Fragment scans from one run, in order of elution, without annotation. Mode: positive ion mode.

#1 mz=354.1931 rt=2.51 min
105.8520 [925] | 120.0792 [9999] | 121.0816 [2019] | 157.1070 [973] | 158.0909 [2141] | 168.1172 [851] | 172.0750 [1678] | 175.1226 [827] | 186.0838 [779] | 191.1003 [681] | 207.1033 [779] | 210.1216 [1752] | 216.1295 [1167] | 217.1313 [1678] | 221.9982 [925] | 224.1250 [973] | 235.1109 [803] | 245.1240 [1022] | 246.1556 [1144] | 254.1461 [1460] | 257.1646 [876] | 259.1461 [925] | 284.0731 [876] | 284.1181 [705] | 284.1577 [754] | 296.0059 [705] | 299.1568 [681] | 305.1588 [1849] | 313.0283 [1216] | 322.1763 [1095] | 323.1862 [827] | 326.0379 [925] | 348.1891 [2700] | 348.8555 [1119]

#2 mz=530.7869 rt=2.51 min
115.0887 [971] | 145.0986 [574] | 157.1039 [1412] | 193.1161 [817] | 217.0826 [574] | 219.8641 [861] | 237.1267 [905] | 292.9570 [485] | 315.0034 [839] | 351.1805 [1258] | 388.8301 [574] | 398.9431 [1059] | 399.1940 [729] | 408.0790 [552] | 410.9605 [375] | 414.8769 [883] | 450.2091 [795] | 455.9540 [773] | 460.8852 [773] | 460.9508 [729] | 478.2075 [442] | 484.2731 [397] | 489.5325 [508] | 521.7798 [640] | 522.7639 [905] | 523.2411 [485] | 526.5838 [375] | 527.4058 [397] | 530.7848 [9999]

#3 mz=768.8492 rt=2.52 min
141.0654 [1012] | 159.0746 [513] | 187.0725 [1398] | 188.0686 [820] | 198.0881 [525] | 243.1384 [525] | 246.1072 [525] | 331.1168 [654] | 379.1295 [602] | 432.1712 [820] | 445.2458 [1654] | 460.1639 [1680] | 461.1775 [628] | 491.1647 [525] | 559.7333 [525] | 574.2977 [1115] | 575.3087 [641] | 598.3125 [602] | 613.1896 [564] | 631.9072 [525] | 632.2113 [551] | 632.3045 [705] | 634.7141 [538] | 645.3289 [2167] | 646.3478 [833] | 667.8112 [551] | 672.3692 [564] | 675.8259 [948] | 676.8096 [795] | 706.2885 [743] | 708.2491 [666] | 758.4062 [910] | 758.4490 [654] | 760.3328 [679] | 760.4099 [666] | 768.8528 [9999]

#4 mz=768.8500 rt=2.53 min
175.1158 [395] | 187.0684 [583] | 187.1247 [355] | 214.0819 [592] | 254.0824 [454] | 256.0906 [405] | 274.0993 [484] | 288.0790 [622] | 313.1160 [1155] | 328.1497 [375] | 331.1212 [523] | 337.1560 [355] | 371.1176 [563] | 374.1314 [454] | 382.1580 [385] | 384.8000 [346] | 389.1288 [395] | 444.4274 [533] | 445.2483 [1392] | 446.1458 [424] | 460.1661 [730] | 574.2888 [1264] | 591.7199 [346] | 616.0886 [355] | 644.0090 [503] | 645.3353 [1698] | 647.8526 [346] | 675.8210 [385] | 676.8302 [405] | 681.7816 [365] | 698.5692 [474] | 758.4114 [1056] | 760.3509 [1372] | 761.2739 [375] | 767.0618 [474] | 768.8520 [9999]

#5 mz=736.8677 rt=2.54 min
136.0739 [5693] | 145.0537 [1543] | 157.0604 [2090] | 172.0704 [2058] | 182.0807 [9999] | 183.0805 [2315] | 195.1094 [1608] | 203.0645 [3891] | 233.1646 [1704] | 239.1006 [8715] | 240.1356 [3537] | 242.0762 [1672] | 244.0903 [2475] | 268.1270 [2605] | 296.1227 [1769] | 335.1374 [2412] | 353.1457 [3278] | 382.1720 [1993] | 440.1770 [4533] | 445.2494 [2700] | 548.2346 [1800] | 561.1819 [1639] | 590.6598 [1608] | 634.2956 [1639] | 645.3303 [5048] | 685.1852 [1672] | 706.8588 [1576] | 733.3383 [3730] | 734.0251 [2732] | 734.2104 [1639] | 734.3448 [5371] | 734.8268 [1769] | 735.3198 [1543]

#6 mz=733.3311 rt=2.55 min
136.0737 [3942] | 182.0780 [5000] | 183.0793 [845] | 193.0934 [1461] | 239.1014 [4489] | 240.1055 [810] | 242.0781 [2182] | 259.1029 [1655] | 331.1982 [792] | 353.1409 [1285] | 354.1743 [986] | 440.1762 [1936] | 445.2505 [880] | 456.1499 [898] | 497.1976 [951] | 574.2988 [2412] | 583.2508 [1232] | 635.7360 [1162] | 645.3366 [1514] | 645.6411 [845] | 662.3376 [828] | 686.2291 [1180] | 697.5744 [792] | 697.8549 [862] | 707.5085 [2007] | 733.3354 [9999]

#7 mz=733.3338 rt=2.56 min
87.0531 [1413] | 136.0751 [5014] | 172.0713 [2154] | 174.0895 [1817] | 182.0815 [7270] | 193.0936 [4040] | 239.1036 [4882] | 240.1345 [1482] | 259.1008 [1953] | 353.1542 [1986] | 394.1735 [1750] | 440.1821 [1413] | 590.8240 [1549] | 594.2278 [1750] | 646.3333 [2054] | 647.4881 [1380] | 661.8376 [1549] | 675.8265 [1482] | 685.3663 [1683] | 695.5873 [1717] | 733.3282 [9999]

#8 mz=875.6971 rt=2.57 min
253.1037 [1294] | 256.0681 [1014] | 274.1057 [1014] | 298.1412 [1504] | 344.1255 [1084] | 354.1794 [979] | 382.1720 [1329] | 383.0639 [1014] | 385.0362 [909] | 414.2423 [1259] | 510.8098 [1084] | 521.1951 [1259] | 527.2727 [1784] | 528.2670 [1224] | 575.9944 [1014] | 632.3069 [1014] | 656.9163 [979] | 674.3333 [1469] | 677.7621 [909] | 684.3479 [1189] | 686.3077 [1119] | 692.8478 [874] | 708.8887 [1189] | 710.3777 [1049] | 741.2604 [1504] | 756.9332 [944] | 768.3615 [1154] | 776.6776 [1469] | 781.8191 [1224] | 796.1790 [944] | 850.7609 [909] | 850.8796 [1329] | 866.4153 [1539] | 871.1816 [909] | 872.2562 [874] | 873.8698 [9999]

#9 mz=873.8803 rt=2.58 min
201.0929 [527] | 213.0938 [527] | 222.8751 [460] | 256.0157 [460] | 298.1363 [730] | 316.1237 [608] | 331.1167 [473] | 358.1516 [405] | 367.8958 [460] | 383.1530 [460] | 413.2299 [1027] | 440.2324 [540] | 473.1712 [486] | 497.1953 [730] | 520.1494 [460] | 527.2681 [622] | 528.2538 [419] | 568.2273 [473] | 628.0222 [527] | 639.2476 [473] | 644.0027 [635] | 674.3319 [486] | 683.3470 [460] | 702.7072 [446] | 716.8230 [432] | 740.8237 [446] | 742.3760 [851] | 750.7905 [527] | 754.2712 [649] | 807.8251 [568] | 816.4985 [419] | 821.4342 [608] | 845.5989 [500] | 871.3412 [514] | 871.4088 [419] | 873.8833 [9999]

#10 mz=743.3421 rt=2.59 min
168.0468 [879] | 169.0649 [1230] | 182.0809 [2417] | 185.0614 [703] | 228.1327 [747] | 337.1476 [1736] | 351.0874 [703] | 383.1606 [1011] | 472.9131 [1099] | 475.2508 [747] | 497.1996 [1318] | 500.1712 [725] | 504.8049 [769] | 505.7813 [725] | 536.7864 [681] | 566.6083 [769] | 569.7952 [923] | 577.9052 [1252] | 594.2158 [1230] | 611.2520 [703] | 655.3416 [681] | 672.3464 [1758] | 680.3516 [2153] | 682.8398 [1230] | 708.3768 [857] | 715.6878 [1142] | 732.6551 [901] | 733.8860 [835] | 736.9758 [967] | 737.6692 [1560] | 738.0040 [1494] | 739.0039 [769] | 740.8696 [813] | 743.3398 [9999]

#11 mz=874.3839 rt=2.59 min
189.1003 [872] | 214.1180 [959] | 241.1373 [1017] | 256.9597 [814] | 292.1082 [1221] | 346.8835 [1017] | 369.1920 [843] | 382.1772 [1628] | 411.8528 [814] | 440.2325 [1047] | 527.2654 [1047] | 528.1667 [872] | 528.2607 [756] | 567.2037 [1047] | 594.2148 [930] | 603.2505 [785] | 603.2927 [756] | 630.5577 [814] | 644.0095 [1047] | 675.7872 [930] | 683.8129 [756] | 688.3218 [843] | 714.6757 [814] | 715.7975 [988] | 721.8888 [814] | 724.8010 [930] | 732.1858 [785] | 750.0880 [814] | 782.3859 [1075] | 809.5829 [1075] | 809.6794 [1221] | 821.4080 [1017] | 853.2817 [901] | 857.3541 [1395] | 871.6782 [1511] | 874.3870 [9999]

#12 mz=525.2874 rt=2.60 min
185.1683 [703] | 248.1973 [395] | 302.7856 [395] | 329.1339 [417] | 367.9476 [373] | 384.8311 [527] | 405.4791 [813] | 420.8808 [659] | 421.8413 [571] | 440.9699 [967] | 486.9138 [989] | 519.1670 [483] | 525.2874 [9999]

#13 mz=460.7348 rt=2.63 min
83.0223 [504] | 112.0846 [492] | 120.0825 [634] | 145.0605 [440] | 157.1061 [492] | 166.0881 [1048] | 177.1070 [401] | 185.0911 [931] | 192.8848 [375] | 207.0817 [401] | 209.1396 [712] | 237.1216 [634] | 263.1393 [9999] | 263.1809 [440] | 264.1394 [440] | 283.1407 [401] | 286.1504 [453] | 308.1562 [388] | 320.6641 [1384] | 350.1677 [1733] | 351.1684 [427] | 354.9287 [388] | 355.7004 [569] | 365.1898 [388] | 369.1632 [673] | 369.1971 [478] | 371.9107 [543] | 377.1787 [401] | 378.2058 [427] | 378.6902 [918] | 379.2128 [854] | 380.9607 [440] | 441.2589 [401] | 451.7144 [466] | 452.2354 [427] | 460.7402 [1061]

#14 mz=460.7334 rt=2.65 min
120.0837 [743] | 133.0932 [459] | 139.0995 [712] | 166.0813 [364] | 237.1129 [775] | 254.1064 [380] | 263.1369 [9999] | 264.1408 [1772] | 280.1187 [459] | 286.1534 [585] | 290.1422 [348] | 320.6516 [649] | 321.1695 [1725] | 329.6697 [506] | 330.6721 [649] | 333.1796 [475] | 350.1771 [775] | 351.1751 [981] | 364.1806 [411] | 369.1885 [728] | 369.6962 [791] | 378.1902 [1124] | 378.7004 [1012] | 379.2152 [665] | 387.1442 [459] | 387.2022 [475] | 424.2268 [1598] | 428.2300 [585] | 432.2303 [380] | 437.7372 [775] | 451.7245 [870] | 453.2328 [633] | 456.2209 [301] | 458.2271 [427] | 460.7337 [1282]

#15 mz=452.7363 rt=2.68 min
82.9441 [345] | 120.0792 [390] | 157.0946 [319] | 166.0847 [447] | 185.0919 [307] | 192.1407 [319] | 195.1124 [428] | 209.1386 [364] | 237.1297 [313] | 239.0876 [396] | 254.1564 [760] | 263.1388 [9999] | 264.0530 [332] | 264.1411 [2058] | 265.1484 [722] | 312.6681 [728] | 318.6797 [313] | 321.6735 [926] | 322.1772 [402] | 348.1921 [300] | 350.1693 [1290] | 361.1919 [1041] | 370.6964 [505] | 371.2032 [901] | 443.7420 [550] | 444.7410 [409] | 452.7393 [1604]

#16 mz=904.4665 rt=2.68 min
155.0325 [687] | 189.1231 [474] | 192.0933 [616] | 237.1311 [569] | 254.9786 [1161] | 264.1508 [592] | 280.1607 [853] | 281.0934 [806] | 290.1057 [900] | 302.1473 [663] | 310.1382 [498] | 338.1010 [663] | 360.8732 [545] | 371.2078 [877] | 375.1727 [3032] | 386.2329 [640] | 471.9680 [687] | 494.6786 [711] | 502.8607 [592] | 535.2591 [1208] | 572.7770 [616] | 645.1172 [687] | 652.3076 [592] | 692.3074 [663] | 696.5330 [806] | 719.3737 [592] | 730.6506 [1232] | 744.8933 [498] | 769.0936 [616] | 788.7239 [498] | 795.5391 [592] | 804.3177 [545] | 827.0441 [545] | 868.2963 [782] | 887.4991 [640] | 904.4701 [9999]

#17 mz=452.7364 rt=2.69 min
112.0881 [322] | 120.0803 [1169] | 194.1265 [475] | 195.1114 [306] | 263.1382 [9999] | 264.1395 [1623] | 312.6664 [490] | 313.1758 [449] | 321.6688 [940] | 350.1734 [1614] | 356.2010 [352] | 361.1944 [1088] | 361.6951 [337] | 370.1958 [725] | 370.6946 [1221] | 371.2021 [582] | 408.2345 [383] | 429.7314 [347] | 443.7390 [495] | 444.2426 [470] | 452.7340 [1828]

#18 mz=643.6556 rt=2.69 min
158.0905 [2053] | 173.1287 [9999] | 183.1198 [2318] | 201.1228 [5961] | 226.9493 [2120] | 228.1771 [1722] | 239.1481 [2385] | 243.1084 [1921] | 269.1813 [1921] | 272.1592 [3245] | 316.8673 [2251] | 340.1657 [2053] | 357.2160 [2185] | 373.2120 [1986] | 373.8621 [1986] | 390.8927 [1722] | 401.2060 [2583] | 403.2176 [1655] | 439.1101 [2251] | 445.8104 [2251] | 448.1813 [1854] | 455.1726 [2385] | 498.9141 [2185] | 500.8824 [2185] | 515.8328 [2583] | 517.8270 [2053] | 520.9078 [1787] | 548.5624 [2251] | 549.0438 [2185] | 560.2876 [1722] | 571.6172 [2120] | 602.0259 [2781] | 624.0822 [2449] | 630.8170 [2120] | 643.6536 [2385]

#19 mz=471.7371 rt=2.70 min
86.0958 [2484] | 87.0980 [2484] | 132.1015 [9999] | 173.1251 [1830] | 185.0427 [2680] | 195.0895 [3464] | 208.0721 [1765] | 245.1905 [3005] | 246.1845 [2484] | 254.9206 [1438] | 257.0867 [1699] | 270.9021 [1896] | 283.1347 [1568] | 288.1128 [1503] | 288.9222 [2418] | 296.1478 [6337] | 297.0022 [2026] | 298.0028 [2287] | 301.0611 [1765] | 320.9058 [1568] | 324.0988 [1438] | 324.1451 [2287] | 340.6575 [3921] | 340.9137 [1699] | 355.0608 [3137] | 384.6596 [1960] | 435.1696 [1699] | 435.3110 [2091] | 436.1428 [1634] | 447.7106 [2744] | 448.1889 [2221] | 449.1825 [1503] | 453.1934 [1960] | 455.3389 [1960] | 456.6989 [3203] | 457.2129 [4379]

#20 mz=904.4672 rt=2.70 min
158.9618 [698] | 198.1165 [773] | 226.1128 [449] | 286.1752 [449] | 399.2063 [474] | 402.2028 [673] | 455.9023 [524] | 501.9308 [1197] | 558.2122 [698] | 559.6110 [573] | 585.7568 [474] | 610.7636 [848] | 614.7281 [898] | 643.3392 [823] | 644.0167 [748] | 644.0430 [723] | 648.7266 [573] | 675.6917 [773] | 700.8180 [549] | 706.6605 [848] | 706.9420 [598] | 710.2438 [474] | 727.1067 [748] | 736.9908 [648] | 739.3936 [698] | 745.7717 [573] | 748.7083 [549] | 762.7441 [848] | 847.1488 [549] | 857.2458 [873] | 864.5432 [573] | 866.2385 [474] | 884.9022 [848] | 886.4766 [623] | 887.4363 [648] | 904.4720 [9999]

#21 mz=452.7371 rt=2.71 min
112.0883 [539] | 120.0814 [728] | 157.0985 [657] | 167.1233 [416] | 195.1105 [488] | 209.1380 [546] | 254.1593 [618] | 263.1390 [9999] | 264.1422 [1632] | 312.6663 [553] | 321.6747 [689] | 322.1779 [579] | 347.1943 [728] | 347.6891 [397] | 350.1712 [845] | 361.1924 [527] | 361.6957 [657] | 370.1950 [1878] | 370.7052 [760] | 371.1962 [377] | 408.2454 [462] | 409.2347 [442] | 430.2509 [435] | 435.9729 [306] | 443.7308 [832] | 444.2361 [715] | 452.7352 [2893]

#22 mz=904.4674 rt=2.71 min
192.1086 [1280] | 254.1522 [900] | 279.9692 [1418] | 316.1844 [1072] | 376.1725 [1107] | 424.9140 [727] | 426.1814 [1177] | 486.8288 [796] | 524.3473 [1038] | 534.9547 [761] | 536.2466 [934] | 596.6609 [1488] | 618.7993 [761] | 628.8520 [1038] | 644.0266 [1072] | 680.6917 [761] | 687.0748 [623] | 709.8558 [1418] | 717.5524 [1142] | 729.8458 [969] | 734.6901 [657] | 740.3661 [934] | 742.8333 [623] | 746.8515 [761] | 748.3595 [1661] | 753.9346 [796] | 766.7159 [1072] | 783.1057 [1522] | 792.2076 [796] | 809.7260 [1107] | 811.7919 [1315] | 844.2639 [934] | 852.7316 [900] | 887.4407 [761] | 901.9780 [1177] | 904.4795 [9999]

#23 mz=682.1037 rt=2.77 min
110.0706 [2526] | 155.0801 [5751] | 183.0730 [1989] | 197.1129 [2043] | 254.1471 [4408] | 263.1388 [6183] | 341.0008 [1881] | 345.0087 [1989] | 409.2013 [1881] | 414.2534 [1934] | 440.9223 [2150] | 444.2018 [2204] | 490.8896 [2043] | 505.1797 [2150] | 528.2462 [2419] | 539.9125 [4944] | 541.3387 [2204] | 547.2513 [1989] | 553.3024 [1827] | 554.8255 [4837] | 555.2905 [2472] | 577.2776 [4837] | 579.8685 [2472] | 592.2924 [1989] | 617.8653 [2043] | 657.3009 [2419] | 662.3586 [2097] | 666.3252 [2796] | 680.3672 [2740] | 682.1049 [9999]

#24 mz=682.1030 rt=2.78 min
86.0953 [3566] | 110.0730 [1959] | 126.0526 [1809] | 185.1178 [1909] | 253.0891 [2863] | 254.1491 [3566] | 263.1384 [5323] | 310.1373 [2814] | 330.1227 [1758] | 336.9558 [2059] | 340.0439 [1959] | 383.1931 [2261] | 410.2037 [2209] | 431.1941 [2362] | 447.7614 [2362] | 465.2194 [2261] | 489.2648 [2009] | 498.7914 [2713] | 539.5846 [3013] | 539.9261 [2814] | 540.2515 [2111] | 540.8272 [3114] | 550.4427 [1909] | 554.8226 [1959] | 555.3380 [2814] | 576.3206 [1859] | 577.2693 [2462] | 577.7726 [2914] | 580.8962 [2362] | 596.2465 [2009] | 605.8026 [1909] | 606.8243 [2111] | 644.0220 [1758] | 664.1613 [2160] | 677.2726 [1809] | 682.1003 [9999]

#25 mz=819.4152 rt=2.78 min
140.9509 [1093] | 200.9525 [1093] | 263.1366 [2951] | 273.1246 [710] | 310.1440 [1748] | 354.1458 [820] | 356.8675 [929] | 361.1705 [847] | 392.2261 [929] | 422.8985 [738] | 426.4552 [820] | 426.6795 [1147] | 436.2336 [874] | 444.9445 [765] | 464.2150 [929] | 471.2033 [847] | 527.7398 [765] | 577.0456 [1038] | 577.2698 [2186] | 577.7708 [1776] | 594.8240 [929] | 602.6564 [929] | 609.3376 [874] | 644.0283 [1311] | 682.3907 [710] | 705.3315 [792] | 728.4920 [1147] | 728.9976 [874] | 737.3370 [929] | 743.3461 [820] | 756.8624 [1011] | 774.3206 [738] | 792.3172 [710] | 814.5817 [1311] | 819.4139 [9999]

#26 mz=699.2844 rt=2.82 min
83.0236 [951] | 120.0806 [1494] | 132.0741 [924] | 177.0843 [4130] | 214.1150 [978] | 262.0081 [1005] | 265.0423 [870] | 268.1270 [734] | 316.1103 [1168] | 324.1524 [1196] | 325.1596 [734] | 416.9019 [815] | 458.2813 [788] | 474.1530 [1222] | 492.9144 [842] | 497.1969 [1033] | 518.9086 [842] | 521.9263 [1005] | 529.1170 [1005] | 538.7957 [1005] | 550.2509 [842] | 553.7236 [815] | 570.8201 [734] | 596.7996 [788] | 611.2565 [1033] | 644.0151 [9999] | 645.7495 [815] | 646.2488 [1168] | 654.2458 [788] | 654.7676 [2580] | 655.7699 [815] | 657.2919 [870] | 681.1533 [897] | 681.2714 [761] | 683.7659 [761] | 686.0521 [924]

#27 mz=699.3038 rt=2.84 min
111.0484 [807] | 166.9374 [416] | 171.9780 [782] | 177.0876 [1492] | 220.0377 [685] | 231.0939 [856] | 264.0071 [636] | 332.0397 [489] | 346.0783 [636] | 354.1812 [978] | 404.8930 [807] | 474.8008 [709] | 504.9112 [513] | 509.0438 [904] | 527.1733 [1760] | 530.3994 [562] | 541.0225 [513] | 545.0322 [391] | 560.9205 [636] | 563.1453 [587] | 568.2134 [611] | 568.8883 [734] | 583.9842 [489] | 600.8509 [611] | 614.8215 [611] | 637.0118 [685] | 639.0021 [758] | 644.0125 [9999] | 656.9728 [611] | 681.9034 [587] | 696.3290 [880] | 696.9694 [636]

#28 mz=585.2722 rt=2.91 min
120.9831 [471] | 190.8528 [451] | 229.0810 [512] | 239.1062 [533] | 271.1039 [553] | 286.0635 [594] | 286.1212 [2541] | 287.1341 [697] | 288.1384 [430] | 290.0323 [512] | 292.8928 [451] | 300.1347 [840] | 301.1481 [512] | 336.8693 [512] | 394.1906 [492] | 411.2066 [676] | 449.2372 [697] | 461.2014 [430] | 467.0413 [553] | 482.7286 [533] | 491.1865 [451] | 494.2484 [697] | 497.2316 [594] | 500.7164 [492] | 513.2508 [676] | 514.9276 [492] | 523.8282 [697] | 524.9297 [820] | 526.9059 [779] | 528.8380 [533] | 530.1735 [615] | 545.9699 [615] | 550.2671 [738] | 568.2408 [1660] | 569.2307 [574] | 585.2798 [9999]

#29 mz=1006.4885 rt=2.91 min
129.0551 [1024] | 214.0770 [1144] | 218.9225 [1024] | 241.1078 [1265] | 262.1526 [1024] | 263.1367 [2861] | 288.1507 [1837] | 310.1543 [994] | 350.1510 [693] | 367.1560 [753] | 385.2421 [1597] | 414.1763 [783] | 464.2160 [903] | 494.1873 [813] | 520.9333 [753] | 563.2766 [1626] | 587.2796 [783] | 600.7757 [1626] | 641.2800 [813] | 644.0315 [1175] | 708.8204 [994] | 710.7275 [693] | 731.8447 [1024] | 739.0157 [903] | 769.3776 [693] | 810.4012 [1355] | 879.4324 [783] | 880.3452 [783] | 901.4312 [1445] | 917.8056 [753] | 931.0900 [723] | 940.3494 [693] | 948.9487 [783] | 955.0433 [964] | 1004.5839 [1235] | 1006.4905 [9999]

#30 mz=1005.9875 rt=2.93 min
197.1250 [915] | 210.0768 [1318] | 263.1418 [1172] | 311.1519 [1282] | 368.2369 [1391] | 396.2332 [879] | 405.9773 [1062] | 419.2304 [1318] | 449.2099 [915] | 551.3157 [1172] | 563.2492 [1538] | 565.8850 [1208] | 584.2458 [879] | 650.8427 [1099] | 657.2908 [1135] | 677.8070 [1208] | 758.0496 [1025] | 790.6996 [1318] | 808.8668 [2198] | 809.3779 [6080] | 810.3815 [915] | 820.8246 [915] | 820.9893 [989] | 822.8659 [1099] | 835.3900 [1172] | 840.1769 [915] | 843.4139 [1135] | 851.0817 [989] | 857.0004 [1429] | 888.3317 [989] | 905.8661 [952] | 920.6079 [1391] | 939.4641 [1429] | 992.4083 [1318] | 996.9595 [1025] | 1005.9807 [9999]

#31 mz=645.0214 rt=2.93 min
135.0025 [7674] | 266.8785 [3489] | 268.9609 [2560] | 318.8701 [2560] | 347.8443 [2442] | 356.8963 [3141] | 429.9337 [1861] | 454.1170 [3837] | 472.1374 [3023] | 487.8550 [2094] | 526.3062 [4884] | 534.1916 [3489] | 536.9589 [3141] | 538.7488 [3722] | 560.8404 [2442] | 574.8768 [3141] | 587.8517 [5000] | 609.1234 [2209] | 645.0230 [9999]

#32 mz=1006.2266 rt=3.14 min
171.0340 [936] | 289.1432 [837] | 308.1448 [1084] | 416.2528 [517] | 424.7744 [419] | 511.1464 [517] | 538.2453 [616] | 546.9503 [542] | 585.2575 [714] | 596.2565 [1379] | 624.6721 [591] | 641.3730 [813] | 644.0081 [9999] | 644.9548 [690] | 644.9984 [1232] | 737.7038 [616] | 742.3909 [542] | 743.8740 [566] | 782.9248 [813] | 800.8069 [616] | 818.8775 [640] | 825.5999 [468] | 836.8323 [837] | 844.8313 [443] | 854.9923 [493] | 872.9960 [542] | 892.7226 [517] | 906.7245 [862] | 930.1195 [542] | 933.3773 [566] | 934.7819 [419] | 935.1512 [1355] | 980.6487 [468] | 1001.7851 [419]

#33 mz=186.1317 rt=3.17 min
89.0395 [586] | 93.0337 [727] | 144.9926 [1656] | 145.1020 [1413] | 160.9877 [808] | 162.9628 [343] | 162.9993 [970] | 163.1139 [9999] | 163.1537 [606] | 164.1150 [1413] | 175.0902 [666] | 181.1252 [1495] | 182.1283 [687]

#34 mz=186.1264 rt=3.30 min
75.0263 [604] | 99.0666 [542] | 107.0507 [1291] | 127.0945 [2291] | 131.0016 [771] | 144.9902 [709] | 145.1049 [3208] | 163.0075 [729] | 163.0825 [500] | 163.1143 [9999] | 164.1200 [1666] | 165.1156 [646]

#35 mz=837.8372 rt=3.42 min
120.0820 [1184] | 124.0792 [947] | 188.1525 [947] | 197.1190 [1131] | 200.1960 [1263] | 213.1325 [1184] | 215.1369 [2184] | 217.1257 [1053] | 228.1336 [1368] | 228.1904 [895] | 245.1337 [1395] | 257.1233 [1236] | 272.1680 [1341] | 277.1231 [1395] | 283.1074 [1027] | 317.1846 [1053] | 328.2302 [1869] | 343.2086 [9999] | 344.1880 [1289] | 359.2103 [895] | 373.1878 [921] | 376.1854 [1263] | 418.8065 [895] | 455.2382 [1053] | 481.2029 [1289] | 489.2743 [1210] | 541.3016 [1263] | 551.2840 [921] | 563.1600 [1027] | 604.2107 [947] | 642.8165 [1053] | 656.8053 [973] | 692.8740 [973] | 752.8540 [1158] | 812.4244 [1053] | 822.5105 [895]

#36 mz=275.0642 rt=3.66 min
150.1013 [115] | 169.9133 [102] | 176.2146 [143] | 259.7706 [131] | 275.0637 [9999]

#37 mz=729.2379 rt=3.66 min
269.0447 [824] | 275.0639 [346] | 287.0575 [452] | 305.0673 [398] | 323.0799 [491] | 499.1415 [2976] | 500.1444 [1172] | 517.1536 [9999] | 518.1561 [2881] | 519.1575 [403]

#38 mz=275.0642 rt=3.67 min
100.9201 [315] | 186.1030 [149] | 243.0897 [207] | 257.2710 [282] | 273.1881 [141] | 275.0655 [9999]

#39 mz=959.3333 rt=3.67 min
269.0482 [666] | 499.1422 [3693] | 500.1474 [1095] | 517.1525 [9999] | 518.1557 [2505] | 519.1571 [446] | 729.2379 [1121] | 730.2383 [592]

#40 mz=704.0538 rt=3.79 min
80.9468 [729] | 90.9785 [797] | 249.0653 [524] | 256.9715 [684] | 340.8293 [843] | 353.0304 [501] | 356.1614 [660] | 406.8689 [547] | 420.1186 [865] | 435.0677 [387] | 459.0717 [638] | 502.9359 [364] | 517.6933 [980] | 565.0002 [684] | 568.1992 [706] | 589.0230 [501] | 605.8042 [911] | 627.0153 [843] | 643.2615 [752] | 643.9268 [934] | 644.0090 [9999] | 645.0042 [3051] | 645.0649 [1048] | 646.0021 [364] | 661.9050 [729] | 670.0007 [684] | 702.1088 [456]

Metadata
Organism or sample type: Homo sapiens
Instrument: maXis
Preparation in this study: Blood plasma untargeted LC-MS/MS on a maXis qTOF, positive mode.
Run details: clinical group: after antibiotics; time: 000 min after dosing; method: LC-MS/MS positive mode maXis; material: blood plasma; treatment: probe drugs (omeprazole, dextromethorphan, caffeine, midazolam)
Title: INN - Drug Metabolism Blood
Keywords: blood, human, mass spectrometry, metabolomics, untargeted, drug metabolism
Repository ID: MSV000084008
